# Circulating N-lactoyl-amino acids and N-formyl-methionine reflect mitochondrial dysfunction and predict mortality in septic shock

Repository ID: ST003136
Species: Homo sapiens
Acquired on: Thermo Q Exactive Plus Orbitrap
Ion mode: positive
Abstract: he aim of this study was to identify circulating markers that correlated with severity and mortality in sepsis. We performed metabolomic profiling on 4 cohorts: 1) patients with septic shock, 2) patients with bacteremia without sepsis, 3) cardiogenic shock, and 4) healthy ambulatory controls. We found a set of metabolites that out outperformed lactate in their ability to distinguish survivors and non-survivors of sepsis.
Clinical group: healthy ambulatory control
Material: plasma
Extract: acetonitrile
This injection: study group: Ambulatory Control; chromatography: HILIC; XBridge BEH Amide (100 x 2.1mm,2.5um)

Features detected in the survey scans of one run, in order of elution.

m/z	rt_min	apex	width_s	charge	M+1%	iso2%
85.028	3.81	3.4e5	5	-	-	-
633.256	3.81	2.5e5	6	1	33	-
180.102	3.81	2.0e5	9	-	-	-
256.224	3.81	1.8e5	7	-	-	-
184.061	3.81	1.8e5	5	-	-	-
324.146	3.81	9.4e4	7	-	-	-
187.097	3.81	8.8e4	7	-	-	-
282.155	3.81	8.6e4	7	-	-	-
323.171	3.81	8.3e4	15	-	-	-
285.124	3.81	7.9e4	15	-	-	-
327.165	3.81	7.0e4	6	-	-	-
166.050	3.81	6.7e4	5	-	-	-
97.029	3.81	6.6e4	7	-	-	-
364.197	3.81	6.1e4	6	-	-	-
127.039	3.81	6.0e4	7	-	-	-
269.059	3.81	5.4e4	5	-	-	-
226.107	3.81	5.2e4	22	-	-	-
216.123	3.81	5.0e4	6	-	-	-
346.132	3.81	4.3e4	9	-	-	-
393.223	3.81	4.3e4	9	-	-	-
479.230	3.81	4.2e4	10	-	-	-
109.029	3.81	3.8e4	5	-	-	-
135.117	3.81	3.7e4	9	-	-	-
412.285	3.81	3.7e4	5	-	-	-
310.132	3.81	3.6e4	10	-	-	-
146.118	3.83	6.9e5	6	1	9	-
100.112	3.83	4.9e5	9	1	5	-
147.030	3.83	3.7e5	8	1	7	25
212.113	3.83	3.7e5	7	-	-	-
299.139	3.83	3.6e5	10	1	22	-
128.071	3.83	3.5e5	9	-	-	-
148.023	3.83	3.0e5	8	-	-	-
337.142	3.83	2.7e5	11	-	-	-
186.113	3.83	2.5e5	10	-	-	-
301.118	3.83	2.4e5	15	-	-	-
145.050	3.83	1.6e5	6	-	-	-
180.087	3.83	1.3e5	7	-	-	-
274.119	3.83	1.2e5	5	-	-	-
408.180	3.83	1.1e5	9	-	-	-
277.209	3.83	9.9e4	6	-	-	-
302.196	3.83	9.6e4	6	-	-	-
146.060	3.83	9.5e4	6	-	-	-
231.134	3.83	8.5e4	5	-	-	-
221.092	3.83	8.0e4	7	-	-	-
182.081	3.83	6.8e4	14	-	-	-
266.106	3.83	6.5e4	9	-	-	-
364.142	3.83	6.2e4	7	-	-	-
239.106	3.83	5.0e4	14	-	-	-
105.001	3.83	4.2e4	5	-	-	-
178.053	3.83	4.1e4	9	-	-	-
290.106	3.83	4.1e4	12	-	-	-
275.095	3.83	3.9e4	30	-	-	-
158.067	3.83	3.6e4	7	-	-	-
372.738	3.83	3.5e4	10	-	-	-
101.060	3.83	3.5e4	30	-	-	-
316.087	3.85	6.4e5	9	1	6	-
100.022	3.85	3.6e5	8	-	-	-
82.945	3.85	3.5e5	15	-	-	-
104.071	3.85	2.7e5	32	-	-	-
244.066	3.85	2.4e5	7	-	-	-
266.139	3.85	1.9e5	8	-	-	-
125.071	3.85	1.8e5	55	-	-	-
162.055	3.85	1.8e5	5	-	-	-
315.090	3.85	1.7e5	6	-	-	-
256.821	3.85	1.1e5	10	-	-	-
203.082	3.85	1.1e5	10	-	-	-
256.119	3.85	9.9e4	7	-	-	-
343.006	3.85	9.9e4	8	-	-	-
254.824	3.85	9.2e4	8	-	-	-
98.919	3.85	9.1e4	13	-	-	-
345.003	3.85	9.0e4	8	-	-	-
344.118	3.85	8.3e4	5	-	-	-
314.779	3.85	8.1e4	9	-	-	-
179.037	3.85	7.5e4	4	-	-	-
718.022	3.85	6.2e4	9	-	-	-
233.129	3.85	6.2e4	19	-	-	-
287.100	3.85	6.1e4	11	-	-	-
312.156	3.85	5.8e4	10	-	-	-
243.070	3.85	5.8e4	5	-	-	-
334.097	3.85	5.8e4	6	-	-	-
258.818	3.85	5.8e4	10	-	-	-
252.125	3.85	5.5e4	5	-	-	-
147.027	3.85	4.9e4	11	-	-	-
316.776	3.85	4.9e4	10	-	-	-
341.009	3.85	4.8e4	6	-	-	-
716.025	3.85	4.8e4	16	-	-	-
312.782	3.85	4.8e4	9	-	-	-
272.794	3.85	4.6e4	11	-	-	-
200.859	3.85	4.5e4	14	-	-	-
212.839	3.85	4.0e4	11	-	-	-
250.988	3.85	3.6e4	11	-	-	-
222.076	3.85	3.6e4	5	-	-	-
154.086	3.85	3.5e4	21	-	-	-
163.054	3.85	3.4e4	8	-	-	-
270.798	3.85	3.4e4	8	-	-	-
217.068	3.87	1.0e6	5	1	9	2
80.948	3.87	9.4e5	9	-	-	-
271.075	3.87	8.0e5	5	1	10	-
137.046	3.87	6.2e5	6	-	-	-
257.226	3.87	4.5e5	4	1	21	-
96.922	3.87	2.6e5	15	-	-	-
300.057	3.87	2.0e5	4	-	-	-
298.115	3.87	1.8e5	5	-	-	-
321.042	3.87	1.6e5	5	-	-	-
196.865	3.87	1.4e5	14	-	-	-
198.862	3.87	1.3e5	14	-	-	-
89.035	3.87	1.3e5	13	-	-	-
249.021	3.87	1.2e5	5	-	-	-
269.088	3.87	1.1e5	5	-	-	-
138.907	3.87	1.1e5	13	-	-	-
251.076	3.87	1.1e5	6	-	-	-
166.072	3.87	1.1e5	6	-	-	-
535.288	3.87	9.7e4	4	-	-	-
188.092	3.87	8.3e4	9	-	-	-
140.904	3.87	7.3e4	14	-	-	-
112.896	3.87	6.9e4	14	-	-	-
206.118	3.87	6.7e4	5	-	-	-
170.081	3.87	5.8e4	20	-	-	-
258.095	3.87	3.6e4	4	-	-	-
173.129	3.89	1.8e5	15	-	-	-
188.103	3.89	6.1e4	6	-	-	-
223.088	3.89	5.9e4	5	-	-	-
172.072	3.89	4.5e4	39	-	-	-
191.049	3.89	4.2e4	5	-	-	-
220.129	3.91	1.0e6	5	1	8	-
134.027	3.91	2.0e5	6	-	-	-
163.079	3.91	1.9e5	5	-	-	-
88.022	3.91	7.4e4	10	-	-	-
99.026	3.91	6.9e4	9	-	-	-
422.108	3.91	5.3e4	6	-	-	-
206.022	3.93	1.7e5	8	-	-	-
184.058	3.93	1.1e5	8	-	-	-
136.048	3.93	6.6e4	10	-	-	-
313.101	3.93	6.1e4	8	-	-	-
263.981	3.93	6.0e4	6	-	-	-
123.044	3.93	4.8e4	6	-	-	-
116.053	3.93	4.5e4	8	-	-	-
129.102	3.93	3.9e4	35	-	-	-
194.054	3.93	3.7e4	6	-	-	-
282.181	3.95	2.7e5	8	1	14	-
174.998	3.95	1.7e5	12	-	-	-
236.998	3.95	1.5e5	11	-	-	-
290.160	3.95	1.3e5	6	-	-	-
294.957	3.95	6.9e4	6	-	-	-
246.110	3.95	3.7e4	5	-	-	-
352.916	3.95	3.6e4	8	-	-	-
158.027	3.98	6.3e5	5	-	-	-
234.069	3.98	7.0e4	8	-	-	-
281.113	3.98	6.7e4	5	-	-	-
139.988	3.98	4.7e4	15	-	-	-
275.106	3.98	4.2e4	6	-	-	-
144.987	3.98	4.1e4	8	-	-	-
104.992	4.00	2.7e5	15	-	-	-
128.954	4.00	8.0e4	5	-	-	-
251.128	4.00	7.2e4	5	-	-	-
407.095	4.00	6.8e4	9	-	-	-
402.140	4.00	6.6e4	5	-	-	-
204.087	4.00	6.0e4	6	-	-	-
244.079	4.00	3.7e4	5	-	-	-
307.020	4.02	2.3e5	5	-	-	-
185.165	4.02	5.9e4	6	-	-	-
176.038	4.02	5.0e4	10	-	-	-
159.970	4.02	4.3e4	11	-	-	-
190.098	4.04	1.1e6	11	1	11	-
244.154	4.04	5.6e5	6	1	12	-
130.065	4.04	4.6e5	4	1	12	-
177.102	4.04	2.5e5	8	-	-	-
73.076	4.04	1.4e5	7	-	-	-
212.103	4.04	9.5e4	8	-	-	-
235.108	4.04	9.1e4	7	-	-	-
533.091	4.04	8.2e4	11	-	-	-
462.196	4.04	8.1e4	8	-	-	-
254.139	4.04	7.6e4	6	-	-	-
589.302	4.04	7.5e4	5	-	-	-
491.106	4.04	7.1e4	6	-	-	-
136.062	4.04	4.9e4	56	-	-	-
87.046	4.04	4.3e4	19	-	-	-
160.076	4.06	7.9e5	9	1	11	-
431.169	4.06	6.6e5	6	1	25	-
475.133	4.06	5.1e5	7	1	26	-
265.035	4.06	3.2e5	8	-	-	-
701.204	4.06	3.1e5	6	1	40	-
157.076	4.06	3.1e5	8	-	-	-
175.086	4.06	2.6e5	7	-	-	-
189.068	4.06	2.4e5	6	-	-	-
143.073	4.06	2.3e5	4	-	-	-
338.150	4.06	2.1e5	6	-	-	-
453.151	4.06	1.5e5	5	-	-	-
221.092	4.06	1.3e5	9	-	-	-
158.084	4.06	1.3e5	6	-	-	-
219.076	4.06	1.2e5	8	-	-	-
355.004	4.06	7.5e4	8	-	-	-
201.066	4.06	7.3e4	6	-	-	-
381.259	4.06	5.4e4	24	-	-	-
536.249	4.06	5.0e4	12	-	-	-
138.066	4.06	4.6e4	36	-	-	-
132.081	4.08	1.0e6	7	1	12	-
175.071	4.08	8.6e5	7	1	6	-
130.065	4.08	7.3e5	5	1	7	-
206.095	4.08	6.1e5	7	-	-	-
170.060	4.08	4.2e5	7	-	-	-
296.149	4.08	3.5e5	7	-	-	-
117.057	4.08	2.7e5	7	-	-	-
679.222	4.08	2.5e5	6	1	41	-
74.024	4.08	1.6e5	7	-	-	-
142.065	4.08	1.5e5	7	-	-	-
228.076	4.08	1.2e5	7	-	-	-
467.152	4.08	1.1e5	8	-	-	-
235.071	4.08	1.0e5	7	-	-	-
176.128	4.08	9.5e4	12	-	-	-
487.088	4.08	7.2e4	5	-	-	-
111.092	4.08	5.9e4	60	-	-	-
263.150	4.08	5.8e4	7	-	-	-
427.160	4.08	5.4e4	10	-	-	-
117.070	4.08	4.5e4	6	-	-	-
89.038	4.08	4.2e4	7	-	-	-
162.113	4.08	4.0e4	16	-	-	-
135.003	4.10	1.5e5	13	-	-	-
218.093	4.10	1.3e5	14	-	-	-
101.071	4.10	1.2e5	79	-	-	-
156.102	4.10	1.1e5	7	-	-	-
375.085	4.10	1.1e5	6	-	-	-
758.568	4.10	9.5e4	15	1	59	-
200.140	4.10	8.1e4	9	-	-	-
583.254	4.10	7.8e4	7	-	-	-
759.163	4.10	7.7e4	6	-	-	-
199.180	4.10	7.4e4	19	-	-	-
501.198	4.10	7.3e4	12	-	-	-
228.232	4.10	6.6e4	13	-	-	-
479.200	4.10	6.3e4	16	-	-	-
378.240	4.10	5.7e4	21	-	-	-
194.102	4.10	5.7e4	33	-	-	-
760.583	4.10	5.3e4	7	-	-	-
317.160	4.10	5.2e4	15	-	-	-
446.135	4.10	5.1e4	9	-	-	-
290.035	4.10	4.9e4	9	-	-	-
140.068	4.10	4.9e4	8	-	-	-
463.070	4.10	4.8e4	7	-	-	-
528.198	4.10	4.3e4	9	-	-	-
334.137	4.10	3.7e4	11	-	-	-
572.235	4.10	3.4e4	8	-	-	-
95.060	4.10	3.4e4	28	-	-	-
167.084	4.12	7.7e5	6	-	-	-
190.086	4.12	5.6e5	6	-	-	-
144.102	4.12	5.0e5	7	-	-	-
207.113	4.12	3.7e5	6	-	-	-
175.079	4.12	3.5e5	6	-	-	-
77.038	4.12	2.5e5	6	-	-	-
291.031	4.12	2.3e5	12	-	-	-
93.070	4.12	2.1e5	6	-	-	-
158.118	4.12	2.1e5	9	-	-	-
359.112	4.12	2.0e5	7	-	-	-
105.070	4.12	1.3e5	5	-	-	-
175.119	4.12	1.2e5	35	-	-	-
164.074	4.12	1.2e5	7	-	-	-
102.046	4.12	1.1e5	6	-	-	-
282.027	4.12	1.0e5	8	-	-	-
148.076	4.12	1.0e5	8	-	-	-
314.149	4.12	9.7e4	15	-	-	-
308.173	4.12	8.8e4	6	-	-	-
285.075	4.12	8.6e4	5	-	-	-
662.193	4.12	8.6e4	5	-	-	-
104.062	4.12	8.3e4	7	-	-	-
288.086	4.12	8.0e4	9	-	-	-
409.067	4.12	7.6e4	5	-	-	-
358.115	4.12	7.2e4	5	-	-	-
168.065	4.12	6.2e4	12	-	-	-
147.113	4.12	6.1e4	8	-	-	-
170.092	4.12	5.8e4	16	-	-	-
284.022	4.12	5.8e4	8	-	-	-
115.075	4.12	5.8e4	5	-	-	-
239.064	4.12	5.7e4	16	-	-	-
786.599	4.12	5.7e4	15	-	-	-
329.005	4.12	5.4e4	26	-	-	-
145.076	4.12	5.3e4	11	-	-	-
422.195	4.12	5.2e4	20	-	-	-
159.112	4.12	5.0e4	8	-	-	-
301.187	4.12	4.3e4	13	-	-	-
290.269	4.12	4.0e4	24	-	-	-
192.065	4.14	9.1e5	7	1	14	-
192.105	4.14	7.5e5	6	-	-	-
91.054	4.14	6.9e5	9	1	6	-
94.065	4.14	3.9e5	7	-	-	-
253.056	4.14	3.2e5	8	-	-	-
234.167	4.14	3.2e5	6	-	-	-
477.213	4.14	2.9e5	11	1	26	-
136.076	4.14	2.7e5	8	-	-	-
261.094	4.14	2.6e5	7	-	-	-
380.256	4.14	2.5e5	24	-	-	-
436.122	4.14	2.2e5	7	1	35	-
247.048	4.14	2.1e5	6	-	-	-
236.171	4.14	2.0e5	6	-	-	-
442.188	4.14	1.2e5	3	-	-	-
173.081	4.14	1.2e5	5	-	-	-
385.143	4.14	1.2e5	6	-	-	-
263.139	4.14	9.5e4	7	-	-	-
448.077	4.14	9.0e4	5	-	-	-
275.124	4.14	8.4e4	5	-	-	-
174.055	4.14	8.1e4	11	-	-	-
457.161	4.14	5.6e4	9	-	-	-
417.165	4.14	5.4e4	13	-	-	-
155.082	4.14	4.3e4	9	-	-	-
242.046	4.16	3.7e5	7	-	-	-
202.107	4.16	3.6e5	7	-	-	-
299.091	4.16	3.2e5	5	-	-	-
303.095	4.16	2.5e5	5	-	-	-
281.113	4.16	2.0e5	5	-	-	-
144.066	4.16	1.7e5	9	-	-	-
333.078	4.16	1.2e5	11	-	-	-
315.064	4.16	1.1e5	5	-	-	-
257.155	4.16	1.0e5	5	-	-	-
494.080	4.16	6.1e4	7	-	-	-
98.096	4.16	4.9e4	12	-	-	-
149.019	4.18	4.6e5	6	-	-	-
154.061	4.18	4.1e5	5	-	-	-
490.286	4.18	2.9e5	5	1	22	-
203.053	4.18	2.7e5	8	-	-	-
226.082	4.18	2.2e5	9	-	-	-
226.024	4.18	1.0e5	8	-	-	-
82.945	4.18	1.0e5	27	-	-	-
74.071	4.18	1.0e5	9	-	-	-
243.027	4.18	9.9e4	4	-	-	-
664.368	4.18	9.9e4	6	-	-	-
96.922	4.18	6.6e4	7	-	-	-
278.117	4.18	5.4e4	6	-	-	-
87.055	4.18	5.1e4	33	-	-	-
455.070	4.18	5.0e4	5	-	-	-
263.056	4.18	3.6e4	9	-	-	-
446.259	4.20	5.7e5	5	-	-	-
203.139	4.20	2.3e5	7	-	-	-
268.009	4.20	1.5e5	7	-	-	-
223.021	4.20	9.4e4	7	-	-	-
326.146	4.20	9.0e4	7	-	-	-
204.042	4.20	8.0e4	8	-	-	-
159.076	4.20	6.6e4	9	-	-	-
112.051	4.20	6.1e4	14	-	-	-
88.039	4.20	5.6e4	11	-	-	-
382.271	4.20	5.4e4	23	-	-	-
256.118	4.20	4.9e4	8	-	-	-
270.006	4.20	4.5e4	5	-	-	-
325.967	4.20	4.4e4	6	-	-	-
214.090	4.20	4.3e4	24	-	-	-
188.176	4.20	4.1e4	25	-	-	-
402.233	4.21	9.3e5	5	1	18	-
220.064	4.21	9.1e5	8	1	9	-
130.050	4.21	4.4e5	6	-	-	-
351.158	4.21	1.2e5	5	-	-	-
361.165	4.21	1.1e5	8	-	-	-
182.093	4.21	1.0e5	6	-	-	-
138.013	4.21	1.0e5	13	-	-	-
418.143	4.21	8.3e4	7	-	-	-
89.071	4.21	8.1e4	35	-	-	-
233.150	4.21	7.6e4	7	-	-	-
312.155	4.21	6.9e4	14	-	-	-
285.123	4.21	6.9e4	15	-	-	-
117.066	4.21	4.8e4	18	-	-	-
112.087	4.21	3.9e4	39	-	-	-
80.948	4.23	3.3e5	25	-	-	-
117.114	4.23	1.5e5	15	-	-	-
188.092	4.23	1.4e5	6	-	-	-
363.127	4.23	1.2e5	6	-	-	-
153.090	4.23	1.2e5	8	-	-	-
154.084	4.23	1.1e5	8	-	-	-
217.068	4.23	1.1e5	13	-	-	-
75.031	4.23	1.0e5	6	-	-	-
408.180	4.23	9.9e4	18	-	-	-
192.039	4.23	9.6e4	7	-	-	-
407.189	4.23	8.3e4	10	-	-	-
128.933	4.23	8.1e4	15	-	-	-
395.195	4.23	7.0e4	14	-	-	-
341.181	4.23	6.9e4	6	-	-	-
266.105	4.23	4.5e4	10	-	-	-
187.127	4.23	4.4e4	13	-	-	-
210.079	4.23	4.1e4	8	-	-	-
170.081	4.23	3.7e4	7	-	-	-
168.096	4.23	3.6e4	19	-	-	-
358.207	4.25	8.9e5	6	1	16	-
80.050	4.25	4.4e5	52	-	-	-
144.982	4.25	2.9e5	29	-	-	-
248.043	4.25	2.9e5	7	-	-	-
329.142	4.25	2.8e5	5	-	-	-
173.129	4.25	2.5e5	6	-	-	-
363.162	4.25	2.2e5	5	-	-	-
234.024	4.25	2.2e5	7	-	-	-
341.098	4.25	2.2e5	6	-	-	-
146.118	4.25	2.1e5	6	-	-	-
319.116	4.25	1.6e5	6	-	-	-
146.980	4.25	1.2e5	37	-	-	-
343.094	4.25	9.8e4	5	-	-	-
250.038	4.25	9.4e4	7	-	-	-
387.100	4.25	8.4e4	5	-	-	-
89.035	4.25	7.9e4	16	-	-	-
760.583	4.25	7.5e4	6	-	-	-
261.044	4.25	6.9e4	4	-	-	-
291.983	4.25	6.9e4	6	-	-	-
293.980	4.25	6.4e4	6	-	-	-
236.021	4.25	6.4e4	7	-	-	-
450.211	4.25	6.3e4	5	-	-	-
190.107	4.25	5.7e4	23	-	-	-
116.082	4.25	5.6e4	64	-	-	-
